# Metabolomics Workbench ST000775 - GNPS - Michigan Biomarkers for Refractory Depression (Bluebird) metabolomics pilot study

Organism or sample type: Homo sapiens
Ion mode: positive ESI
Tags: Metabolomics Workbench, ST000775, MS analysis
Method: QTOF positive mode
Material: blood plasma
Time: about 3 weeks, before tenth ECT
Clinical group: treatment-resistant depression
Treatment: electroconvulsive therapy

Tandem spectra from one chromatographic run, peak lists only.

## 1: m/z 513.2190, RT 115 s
m/e: 148.8859 184.0747 185.0756 186.0756 232.9840 250.9901 319.1957 393.1864 457.1517 460.3897 478.3900 478.4144 496.4019 496.4160 513.2212
Rel. Int.: 29 40 16 18 218 89 107 25 720 16 15 18 65 16 1000

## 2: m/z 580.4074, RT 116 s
m/e: 104.1080 184.0736 504.3427 522.3541 580.4010
Rel. Int.: 26 142 62 1000 336

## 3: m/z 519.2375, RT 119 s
m/e: 104.1116 195.0406 217.0141 239.0034 239.0249 319.1997 325.2154 379.1529 401.2147 459.1647 459.2346 459.2553 460.2339 460.2525 460.2757 460.2974 519.2428
Rel. Int.: 46 22 221 746 38 47 952 41 31 90 157 75 112 187 52 22 1000

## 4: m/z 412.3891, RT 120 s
m/e: 57.0710 59.0632 100.1140 148.8889 149.0263 150.0342 195.0317 217.0189 217.0404 218.0217 218.0492 232.9820 293.0042 352.0530 377.3163 395.2365 412.3840
Rel. Int.: 37 527 238 24 23 36 28 867 44 1000 29 269 252 93 38 79 756

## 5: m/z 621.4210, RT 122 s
m/e: 59.0653 100.1134 184.0739 184.0881 185.0805 195.0386 214.0554 217.0084 232.9926 259.0228 260.0227 339.2426 341.1841 341.2052 409.0973 426.9898 427.0160 427.0389 427.2404 427.2859 427.3639 465.1797 466.1839 517.1667 517.1825 522.3323 522.3590 522.3984 561.2170 561.3223 561.3641 561.4059 563.4301 586.3232 603.0251 603.4393
Rel. Int.: 83 61 291 42 174 129 67 90 390 99 74 85 827 85 93 95 338 159 212 63 190 298 1000 151 372 94 824 70 109 145 291 254 437 37 377 151

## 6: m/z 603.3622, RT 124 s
m/e: 116.9657 195.0361 409.3273 543.2202 559.2205 603.3639
Rel. Int.: 94 1000 114 21 52 287

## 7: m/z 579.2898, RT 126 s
m/e: 59.0631 116.9711 175.1342 195.0260 195.0379 213.0512 217.0140 259.0041 385.3868 398.9829 414.9222 414.9941 437.0658 441.3394 441.3604 441.3930 465.1787 465.2239 517.1135 543.4869 561.4610 561.4893 562.2843 570.4288 579.2956
Rel. Int.: 144 15 8 8 23 9 7 14 6 5 9 47 6 23 7 7 117 10 31 11 7 13 26 19 1000

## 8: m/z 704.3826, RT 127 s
m/e: 104.1078 184.0738 492.3381 492.3687 510.3563 532.3395 704.3866
Rel. Int.: 21 208 39 28 1000 36 138

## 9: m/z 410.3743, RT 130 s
m/e: 57.0704 59.0619 69.0739 113.1346 115.0770 149.0237 150.0278 167.0334 195.0380 225.2071 261.1320 261.1599 279.1565 293.0111 352.3067 393.2292 393.3024 393.3271 410.3736
Rel. Int.: 15 685 16 14 72 531 16 29 26 15 16 16 65 22 18 138 19 51 1000

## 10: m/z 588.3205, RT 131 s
m/e: 83.0866 100.1128 244.9930 321.0257 377.0896 433.1531 489.2151 532.2531 588.3204
Rel. Int.: 15 179 12 11 49 366 10 11 1000

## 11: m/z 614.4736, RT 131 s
m/e: 89.0614 125.1081 126.1120 133.0893 155.1126 177.1054 177.1203 195.0250 221.1295 253.0834 352.3087 375.3705 377.3733 397.2447 415.2554 415.2796 419.3495 436.3548 437.3593 451.2388 465.3882 532.3281 532.3522 543.4753 552.3453 555.1639 559.4562 561.4636 561.4838 578.4809 579.4935 596.4028 597.4547 597.4871 597.5160 614.4803
Rel. Int.: 52 62 13 53 14 15 21 51 20 12 39 22 13 14 204 31 14 24 14 34 15 53 16 37 21 61 22 38 102 16 487 22 71 136 96 1000

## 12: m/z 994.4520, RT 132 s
m/e: 377.0913 433.1557 489.2147 506.2437 865.3043 921.3696 977.4264 994.4503
Rel. Int.: 227 486 1000 294 121 58 97 314

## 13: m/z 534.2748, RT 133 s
m/e: 244.9968 321.0304 377.0898 433.1540 489.2179 534.2732
Rel. Int.: 64 70 252 1000 76 612

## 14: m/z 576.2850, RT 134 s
m/e: 70.0679 88.0766 103.0786 244.9971 319.1973 321.0298 377.0909 412.1749 412.1998 433.1546 489.2049 489.2180 496.4170 520.1987 520.2192 558.4457 574.4403 576.2831
Rel. Int.: 12 131 9 23 7 25 97 12 15 354 14 21 10 10 22 20 7 1000

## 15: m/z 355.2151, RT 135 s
m/e: 295.1943 296.1958 313.2070
Rel. Int.: 1000 24 133

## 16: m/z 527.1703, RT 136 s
m/e: 59.0622 86.0962 89.0604 125.0016 133.0778 184.0716 184.0948 185.0748 186.0771 187.0844 237.1234 249.1033 319.1892 327.1939 327.2168 328.2010 407.2099 428.4070 457.1329 457.1545 457.1706 467.1594 469.2666 471.1194 510.1995 527.1715
Rel. Int.: 33 9 8 16 15 169 5 110 127 30 9 13 11 27 37 43 12 8 13 28 9 17 9 39 14 1000

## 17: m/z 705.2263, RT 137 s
m/e: 217.0172 254.9738 448.9954 455.1323 455.1665 511.1974 511.3676 627.0170 645.1322 664.3872 705.2228
Rel. Int.: 347 24 73 239 27 905 28 19 25 32 1000

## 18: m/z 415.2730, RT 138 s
m/e: 295.1947 296.1932 313.2054 355.2167 355.2518 373.2253
Rel. Int.: 1000 25 148 209 22 22

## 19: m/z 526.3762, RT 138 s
m/e: 86.0968 89.0609 104.1111 124.9952 133.0865 184.0725 185.0759 186.0798 186.0999 198.0884 327.2018 491.4072 508.3479 508.3774 508.3861 509.4051 526.3731
Rel. Int.: 14 16 11 22 29 544 198 113 11 15 106 12 41 25 21 12 1000

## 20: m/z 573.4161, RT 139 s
m/e: 195.0349 195.0580 256.9728 289.1410 316.9728 317.1842 453.1408 453.1824 469.1258 469.3107 471.1750 471.2227 513.1970 513.2277 513.3051 513.3318 555.3888 556.4446
Rel. Int.: 208 21 24 33 35 188 21 1000 53 32 144 32 133 128 44 193 46 23

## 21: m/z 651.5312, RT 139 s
m/e: 59.0627 124.9951 184.0726 184.0932 185.0745 201.0471 266.1861 395.0717 395.2129 531.2695 591.1621 591.3543 591.3801 591.4058 593.4749 607.3925 607.4202 615.4161 649.3292 651.5242
Rel. Int.: 142 66 1000 30 218 57 29 49 106 31 32 32 43 32 119 143 60 66 57 701

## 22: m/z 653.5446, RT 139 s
m/e: 59.0625 184.0851 295.1926 295.2183 296.1986 313.2075 314.2129 337.2040 355.2119 356.2228 459.3412 489.2204 515.3901 551.4336 552.4330 552.4790 573.4228 593.2152 593.2421 612.4586 615.4333 635.4345 651.4716 653.5397
Rel. Int.: 119 13 86 8 70 9 19 9 18 20 23 7 11 10 105 13 7 10 14 47 7 7 8 1000

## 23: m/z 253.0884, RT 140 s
m/e: 59.0630 88.9370 114.9521 116.9682 134.9781 152.9910 195.0371 253.0905
Rel. Int.: 379 20 22 572 58 25 1000 81

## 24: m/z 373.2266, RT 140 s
m/e: 59.0643 91.0533 116.9665 246.2311 295.1961 313.2109 338.2772 356.1141 356.3245 373.2219
Rel. Int.: 100 31 117 153 1000 363 477 469 163 334

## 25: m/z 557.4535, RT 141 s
m/e: 300.9933 301.2111 374.0950 437.2053 437.2247 453.2260 456.1707 479.1802 487.2806 497.2591 539.3372 557.4473
Rel. Int.: 55 1000 20 165 37 22 30 23 23 23 73 373

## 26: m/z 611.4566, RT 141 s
m/e: 174.1387 232.9769 277.2121 278.2171 279.2297 280.2327 293.0119 295.1941 313.2052 355.2085 355.2211 404.3536 417.1619 417.1917 417.2160 434.3433 489.2168 491.2227 508.2199 524.3560 524.3758 540.4530 549.2943 551.1077 551.1713 551.2574 551.4374 558.4560 569.4410 573.4693 575.4592 576.4392 576.4730 593.4681 594.4661 594.4967
Rel. Int.: 31 40 50 33 72 107 27 1000 194 25 80 95 48 27 32 22 70 102 24 46 99 31 25 37 25 74 858 161 75 25 25 44 316 26 177 142

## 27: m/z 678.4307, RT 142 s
m/e: 125.0042 184.0732 247.2095 440.1334 558.1680 617.1807 618.1746 618.2005 618.2357 618.3945 678.4389
Rel. Int.: 22 251 6 17 19 61 187 122 10 44 1000

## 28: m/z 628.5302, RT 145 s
m/e: 104.1067 133.0852 295.2239 415.2538 465.2361 487.2785 524.3680 546.3524 547.4747 566.3254 568.1989 568.3311 593.4483 593.4824 611.4559 611.4810
Rel. Int.: 45 37 37 95 260 402 26 1000 21 21 32 104 27 33 36 108

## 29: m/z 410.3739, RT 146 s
m/e: 57.0731 59.0635 71.0880 113.1338 115.0752 121.0291 149.0240 154.1250 167.0355 195.0396 217.0202 239.1451 261.1486 279.1610 328.2374 393.2290 393.3206 410.3704
Rel. Int.: 26 266 36 27 52 26 1000 45 101 22 55 36 90 61 25 310 131 557

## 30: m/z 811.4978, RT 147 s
m/e: 616.1802 617.1782 617.4714 793.4954 811.5057
Rel. Int.: 38 257 1000 32 103

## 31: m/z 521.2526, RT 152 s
m/e: 104.1086 116.9687 147.0211 184.0741 195.0325 217.0194 238.9988 321.0323 321.2077 322.0348 327.2283 349.3154 377.0895 377.3030 378.0973 383.3110 383.3250 391.3614 401.2020 403.1993 403.2248 405.3782 419.1738 433.1534 434.1594 448.1765 461.1549 461.2418 467.4008 485.3926 503.4056 503.4374 504.0571 504.2357 504.4077 521.2604
Rel. Int.: 27 28 38 44 102 314 1000 117 77 81 450 48 195 25 390 23 47 25 26 59 32 64 157 126 335 32 26 86 28 72 129 27 29 499 64 893

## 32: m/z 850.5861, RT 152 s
m/e: 104.1093 465.2368 487.2769 518.3214 546.3538 568.3295 656.4287 667.4470 790.5225 791.4252 791.4670 815.4935 832.5869 850.5836
Rel. Int.: 12 145 121 17 543 65 32 45 12 55 45 12 18 1000

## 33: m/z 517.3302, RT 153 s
m/e: 59.0604 116.9688 177.0229 194.0504 195.0365 218.0560 232.9843 235.0788 237.1426 237.1492 303.2302 321.2223 323.2300 457.2878 459.2815 517.3351
Rel. Int.: 21 149 73 57 1000 81 63 685 116 21 120 25 49 88 753 94

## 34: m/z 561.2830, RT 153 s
m/e: 59.0619 125.1091 195.0356 321.2042 321.2274 441.1677 479.1928 487.2895 487.3284 501.1706 501.2407 501.2597 501.2818 543.4130 561.2810
Rel. Int.: 134 20 13 68 8 132 39 10 20 60 20 20 40 47 1000

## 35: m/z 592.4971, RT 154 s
m/e: 59.0629 81.0721 119.0865 123.1182 161.1333 191.1496 265.2173 277.2199 279.2285 285.2213 291.2353 303.2324 311.2237 312.2269 313.2476 333.2726 339.2454 340.2560 371.3394 389.3384 403.3541 409.3131 417.3740 425.3411 443.3406 443.3640 447.3423 459.3680 461.3613 475.3681 521.4311 534.3555 539.4410 557.4517 557.5047 575.4675
Rel. Int.: 27 27 26 25 25 41 51 28 97 27 83 38 26 70 34 35 50 21 22 307 82 35 33 95 46 24 24 34 224 40 81 110 153 1000 22 857

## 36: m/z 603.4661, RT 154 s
m/e: 321.2102 339.2191 603.4635
Rel. Int.: 1000 103 716

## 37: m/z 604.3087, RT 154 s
m/e: 321.2107 321.2450 322.2115 339.2200 340.2196 544.2403 546.3496 546.3994 602.5118 604.3129
Rel. Int.: 593 22 462 76 68 19 12 12 16 1000

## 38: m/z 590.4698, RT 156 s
m/e: 88.0785 125.0949 161.1288 171.0947 173.1296 209.1505 219.1810 257.2283 277.2197 279.2343 282.2493 311.2708 315.2270 367.3572 372.1647 377.0995 383.3326 385.3510 385.3662 396.0658 401.3398 433.1582 501.4020 510.4263 510.4650 519.4021 519.4204 530.2061 530.2484 535.7402 537.4091 537.4433 555.4456 573.4119 573.4528
Rel. Int.: 56 20 23 72 28 21 62 23 38 100 20 25 68 21 28 21 56 79 21 36 43 105 32 49 49 25 89 105 33 25 28 148 344 126 1000

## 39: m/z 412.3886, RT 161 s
m/e: 59.0623 83.0873 100.1120 149.0218 149.0319 217.0219 218.0181 219.2185 232.9837 233.0037 250.9855 293.0123 293.1726 311.0186 352.0413 395.2747 412.3872
Rel. Int.: 666 28 140 50 25 317 206 30 191 16 64 206 35 36 248 20 1000

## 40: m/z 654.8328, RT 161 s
m/e: 337.0226 393.0855 469.1158 525.1797 526.1831 581.2413 582.2468 637.3033 638.3088
Rel. Int.: 72 74 42 203 61 655 256 1000 651
